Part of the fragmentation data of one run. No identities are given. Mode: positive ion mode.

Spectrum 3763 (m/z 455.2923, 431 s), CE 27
top [> 60 %]: 173.497

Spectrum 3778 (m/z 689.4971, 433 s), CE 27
top [> 60 %]: 689.491
low [≤ 5 %]: 89.059, 111.884, 133.085, 147.811, 184.072, 321.238, 335.216, 351.211, 353.227, 391.243, 395.824, 407.389, 407.421, 409.253, 573.375, 589.402, 629.871

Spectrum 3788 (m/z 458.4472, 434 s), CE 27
top [> 60 %]: 458.444
mid [5–25 %]: 200.199, 201.203, 202.206, 284.264, 285.267
low [≤ 5 %]: 219.213, 228.230, 229.234, 230.237, 255.230, 256.233, 257.236, 283.261, 402.223

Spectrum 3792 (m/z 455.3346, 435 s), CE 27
top [> 60 %]: 455.331
low [≤ 5 %]: 173.503

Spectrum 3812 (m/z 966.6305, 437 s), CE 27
top [> 60 %]: 259.167
low [≤ 5 %]: 203.105

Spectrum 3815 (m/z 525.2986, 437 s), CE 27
top [> 60 %]: 142.938
low [≤ 5 %]: 148.838, 148.847, 184.072

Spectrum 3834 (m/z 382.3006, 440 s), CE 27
top [> 60 %]: 382.298
low [≤ 5 %]: 116.070, 126.090, 144.100, 162.922, 167.826, 236.915, 241.072

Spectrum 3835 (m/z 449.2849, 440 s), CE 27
top [> 60 %]: 381.295
high [25–60 %]: 90.976
low [≤ 5 %]: 329.240, 403.276

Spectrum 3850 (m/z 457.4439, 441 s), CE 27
top [> 60 %]: 457.441
mid [5–25 %]: 200.200, 201.203, 283.261, 284.264
low [≤ 5 %]: 88.075, 102.091, 218.210, 219.214, 228.231, 229.234, 255.230, 256.233

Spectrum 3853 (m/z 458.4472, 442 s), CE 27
top [> 60 %]: 458.444
mid [5–25 %]: 200.200, 201.203, 202.206, 284.264, 285.267
low [≤ 5 %]: 218.210, 228.231, 229.234, 230.237, 256.234, 257.236, 283.261, 402.224

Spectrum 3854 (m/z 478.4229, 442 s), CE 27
top [> 60 %]: 200.199, 478.420
mid [5–25 %]: 228.231
low [≤ 5 %]: 337.272

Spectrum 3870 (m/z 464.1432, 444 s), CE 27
top [> 60 %]: 361.023
high [25–60 %]: 431.083
mid [5–25 %]: 91.057, 149.044, 167.054, 343.012, 359.026, 360.026
low [≤ 5 %]: 151.040, 169.051, 225.041, 326.983, 341.014, 342.015, 344.991, 447.116

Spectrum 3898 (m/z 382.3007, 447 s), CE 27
top [> 60 %]: 382.298
low [≤ 5 %]: 117.888, 120.874, 231.089, 278.936, 363.650

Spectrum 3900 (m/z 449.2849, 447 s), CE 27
top [> 60 %]: 381.295
high [25–60 %]: 90.976
low [≤ 5 %]: 329.240

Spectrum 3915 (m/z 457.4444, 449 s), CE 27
top [> 60 %]: 457.441
mid [5–25 %]: 200.200, 201.203, 283.261, 284.264
low [≤ 5 %]: 85.028, 88.075, 218.210, 219.214, 228.231, 229.234, 255.230, 256.233, 401.221

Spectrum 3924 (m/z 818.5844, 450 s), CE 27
top [> 60 %]: 184.072
mid [5–25 %]: 185.075, 635.459
low [≤ 5 %]: 86.096, 186.076, 759.453, 818.586

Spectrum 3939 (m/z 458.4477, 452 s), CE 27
top [> 60 %]: 458.444
mid [5–25 %]: 200.199, 201.203, 202.206, 284.264, 285.268
low [≤ 5 %]: 77.071, 116.890, 139.820, 228.230, 229.234, 230.236, 255.230, 256.233, 257.236, 283.261, 307.339, 382.989

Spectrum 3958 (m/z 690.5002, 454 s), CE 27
top [> 60 %]: 690.495
low [≤ 5 %]: 81.069, 81.982, 89.059, 127.915, 166.867, 184.072, 285.871, 335.217, 336.221, 376.166, 377.421, 391.243, 392.245, 408.031, 467.382, 560.356, 667.820

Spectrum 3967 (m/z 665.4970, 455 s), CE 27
top [> 60 %]: 665.490
mid [5–25 %]: 353.227, 409.253
low [≤ 5 %]: 133.085, 179.142, 184.071, 275.199, 278.219, 306.849, 307.734, 313.271, 338.275, 351.250, 473.580, 519.882, 612.465, 630.476

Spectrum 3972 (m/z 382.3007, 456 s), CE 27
top [> 60 %]: 382.298
mid [5–25 %]: 117.874, 182.057, 189.913, 219.063, 259.203, 285.351, 327.730

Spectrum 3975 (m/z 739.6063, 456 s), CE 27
top [> 60 %]: 381.295
mid [5–25 %]: 671.481
low [≤ 5 %]: 148.823, 148.834, 148.844, 148.855, 381.266, 381.323, 598.484

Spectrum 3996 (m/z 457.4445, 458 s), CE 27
top [> 60 %]: 457.441
mid [5–25 %]: 200.199, 201.203, 283.261, 284.264
low [≤ 5 %]: 85.028, 218.210, 219.214, 228.231, 229.234, 255.230, 256.233

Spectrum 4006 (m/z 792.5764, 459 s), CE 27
top [> 60 %]: 184.072
mid [5–25 %]: 185.075, 609.446, 792.565
low [≤ 5 %]: 86.096

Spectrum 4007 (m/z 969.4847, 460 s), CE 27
top [> 60 %]: 278.938, 337.271, 633.213
high [25–60 %]: 296.949, 615.203
mid [5–25 %]: 148.840, 148.850, 198.973, 461.200, 479.210, 969.477
low [≤ 5 %]: 93.069, 95.085, 148.820, 148.831, 148.860, 553.246, 888.076

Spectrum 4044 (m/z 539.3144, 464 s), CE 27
top [> 60 %]: 142.938

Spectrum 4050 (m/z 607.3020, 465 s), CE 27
top [> 60 %]: 164.919
mid [5–25 %]: 142.938
low [≤ 5 %]: 539.310

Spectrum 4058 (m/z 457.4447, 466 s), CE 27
top [> 60 %]: 457.441
mid [5–25 %]: 200.200, 201.203, 283.261, 284.264
low [≤ 5 %]: 85.028, 88.075, 102.091, 218.210, 228.231, 229.234, 255.230, 256.233

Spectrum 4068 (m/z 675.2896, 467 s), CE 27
top [> 60 %]: 164.919, 232.906
mid [5–25 %]: 142.938, 261.144, 295.150
low [≤ 5 %]: 539.311, 551.304

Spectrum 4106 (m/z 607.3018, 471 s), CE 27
top [> 60 %]: 164.919
mid [5–25 %]: 142.938
low [≤ 5 %]: 539.308

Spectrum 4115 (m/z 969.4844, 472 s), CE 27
top [> 60 %]: 278.939, 337.271, 633.213
high [25–60 %]: 296.949, 461.200, 615.206
mid [5–25 %]: 100.124, 198.972, 233.844, 308.750, 311.863, 479.212, 553.248, 969.477

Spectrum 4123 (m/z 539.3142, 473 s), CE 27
top [> 60 %]: 142.938

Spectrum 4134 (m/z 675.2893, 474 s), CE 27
top [> 60 %]: 164.919, 232.906
mid [5–25 %]: 142.938
low [≤ 5 %]: 261.144, 295.149, 539.310, 551.304

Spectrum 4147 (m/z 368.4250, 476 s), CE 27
top [> 60 %]: 368.422
low [≤ 5 %]: 368.367

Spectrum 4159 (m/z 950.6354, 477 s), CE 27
top [> 60 %]: 259.167
low [≤ 5 %]: 203.105

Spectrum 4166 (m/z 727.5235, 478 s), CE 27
top [> 60 %]: 727.518
mid [5–25 %]: 447.279, 709.509
low [≤ 5 %]: 110.918, 146.992, 154.947, 160.937, 164.919, 184.010, 230.735, 279.700, 284.848, 319.075, 406.226, 406.257, 429.270, 580.466, 710.489

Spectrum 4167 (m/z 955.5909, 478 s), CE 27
top [> 60 %]: 955.584
mid [5–25 %]: 148.840, 148.850
low [≤ 5 %]: 75.873, 116.860, 148.830, 148.860, 164.919, 175.902, 246.981, 252.033, 444.246, 458.090, 805.889

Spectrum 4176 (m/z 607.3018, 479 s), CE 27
top [> 60 %]: 164.919
mid [5–25 %]: 142.938
low [≤ 5 %]: 539.313

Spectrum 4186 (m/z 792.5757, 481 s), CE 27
top [> 60 %]: 184.072
mid [5–25 %]: 792.568
low [≤ 5 %]: 86.096

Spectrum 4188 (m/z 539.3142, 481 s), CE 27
top [> 60 %]: 142.938

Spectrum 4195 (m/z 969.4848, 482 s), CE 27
top [> 60 %]: 278.939, 337.271, 633.213
high [25–60 %]: 296.948, 461.202, 615.200
mid [5–25 %]: 93.984, 155.869, 198.973, 237.855, 258.243, 371.752, 409.304, 409.336, 479.213, 492.568, 969.479

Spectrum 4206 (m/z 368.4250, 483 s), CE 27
top [> 60 %]: 368.422

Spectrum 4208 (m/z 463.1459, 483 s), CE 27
top [> 60 %]: 360.026
high [25–60 %]: 359.026, 430.086
mid [5–25 %]: 91.057, 149.044, 167.054, 341.015, 342.016
low [≤ 5 %]: 150.043, 168.053, 223.061, 224.061, 225.041, 226.041, 343.994, 446.117

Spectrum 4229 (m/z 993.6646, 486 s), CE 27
top [> 60 %]: 993.656
mid [5–25 %]: 102.074, 407.395, 681.428, 683.441, 933.103
low [≤ 5 %]: 75.008, 81.061, 108.113, 141.888, 178.812, 261.874, 726.673, 859.942

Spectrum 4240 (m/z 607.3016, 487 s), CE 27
top [> 60 %]: 164.919
mid [5–25 %]: 142.938

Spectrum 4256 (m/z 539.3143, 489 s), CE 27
top [> 60 %]: 142.938

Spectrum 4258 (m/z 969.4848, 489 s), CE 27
top [> 60 %]: 278.938, 337.271, 633.214
high [25–60 %]: 296.949, 461.200, 615.204
mid [5–25 %]: 177.989, 198.973, 227.199, 368.237, 385.861, 409.891, 553.248, 589.259, 594.372, 695.681, 734.434, 969.473

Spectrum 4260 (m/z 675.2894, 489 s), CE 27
top [> 60 %]: 164.919, 232.906
high [25–60 %]: 142.938
mid [5–25 %]: 184.072
low [≤ 5 %]: 126.123, 227.744, 293.347, 366.867, 539.312, 588.783, 632.227

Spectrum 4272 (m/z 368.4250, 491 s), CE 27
top [> 60 %]: 368.422
low [≤ 5 %]: 173.500

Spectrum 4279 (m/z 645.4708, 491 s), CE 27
top [> 60 %]: 184.072, 645.465
mid [5–25 %]: 333.201
low [≤ 5 %]: 89.059, 133.085, 148.822, 148.844, 148.854, 309.202, 319.770, 335.217, 389.227

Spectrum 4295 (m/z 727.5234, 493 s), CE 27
top [> 60 %]: 727.518
mid [5–25 %]: 148.835, 148.845, 148.854, 447.280, 710.494
low [≤ 5 %]: 79.005, 148.826, 148.862, 164.919, 416.788, 429.268, 445.266, 451.004, 451.961, 580.466, 709.506, 715.809

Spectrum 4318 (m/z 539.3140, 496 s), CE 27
top [> 60 %]: 142.938

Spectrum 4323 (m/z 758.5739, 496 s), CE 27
top [> 60 %]: 184.072
mid [5–25 %]: 279.230, 599.499
low [≤ 5 %]: 86.096, 95.085, 261.220, 297.242, 758.568

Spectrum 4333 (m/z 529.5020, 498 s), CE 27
top [> 60 %]: 529.498
low [≤ 5 %]: 200.199, 255.230, 256.233, 272.256, 273.259, 283.261, 284.264, 300.287, 301.291, 319.193, 467.462

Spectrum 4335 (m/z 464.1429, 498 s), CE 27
top [> 60 %]: 361.023
mid [5–25 %]: 91.057, 149.044, 167.054, 343.013, 359.025, 360.026, 431.083
low [≤ 5 %]: 93.054, 151.040, 169.051, 225.040, 251.123, 341.014, 342.016, 344.992, 447.114

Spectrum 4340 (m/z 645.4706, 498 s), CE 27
top [> 60 %]: 645.465
high [25–60 %]: 184.072
mid [5–25 %]: 333.201
low [≤ 5 %]: 89.059, 107.994, 133.085, 143.973, 148.024, 175.809, 295.116, 335.217, 389.227, 389.863, 391.244, 431.070

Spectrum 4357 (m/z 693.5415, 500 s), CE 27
top [> 60 %]: 89.961, 129.065, 147.076, 189.052, 215.056, 258.750, 381.390, 406.027, 406.124

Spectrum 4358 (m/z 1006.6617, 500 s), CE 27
top [> 60 %]: 415.174, 487.196, 635.245
high [25–60 %]: 321.132, 377.193, 409.778, 469.186, 471.237, 543.259, 581.308, 599.317, 653.257, 691.306
mid [5–25 %]: 88.070, 201.123, 259.167, 450.794, 738.723

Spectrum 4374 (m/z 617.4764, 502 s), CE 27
top [> 60 %]: 617.472
mid [5–25 %]: 337.233, 339.248
low [≤ 5 %]: 103.962, 184.072, 287.121, 319.223, 321.239, 333.203, 335.218, 336.221, 389.229, 408.398, 408.438, 511.299

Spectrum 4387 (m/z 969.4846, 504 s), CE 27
top [> 60 %]: 337.271, 633.213
high [25–60 %]: 278.939, 296.949, 461.201, 615.204
mid [5–25 %]: 198.973, 406.270, 419.098, 479.210, 502.888, 553.245, 653.876, 969.474

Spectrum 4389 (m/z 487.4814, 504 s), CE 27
top [> 60 %]: 487.478
mid [5–25 %]: 256.233, 256.261, 257.236, 257.265, 258.268
low [≤ 5 %]: 255.230, 258.239, 259.271, 276.277

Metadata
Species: Helicoverpa armigera
Mass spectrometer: Thermo Fusion Tribrid Orbitrap
Study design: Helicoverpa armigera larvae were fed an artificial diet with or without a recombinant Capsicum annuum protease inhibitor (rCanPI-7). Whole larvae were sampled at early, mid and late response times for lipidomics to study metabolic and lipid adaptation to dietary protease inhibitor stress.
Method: positive mode
Treatment: artificial diet (control)
Medium: artificial diet
Time: early response (0.5-6 h)
Material: whole larvae
Project: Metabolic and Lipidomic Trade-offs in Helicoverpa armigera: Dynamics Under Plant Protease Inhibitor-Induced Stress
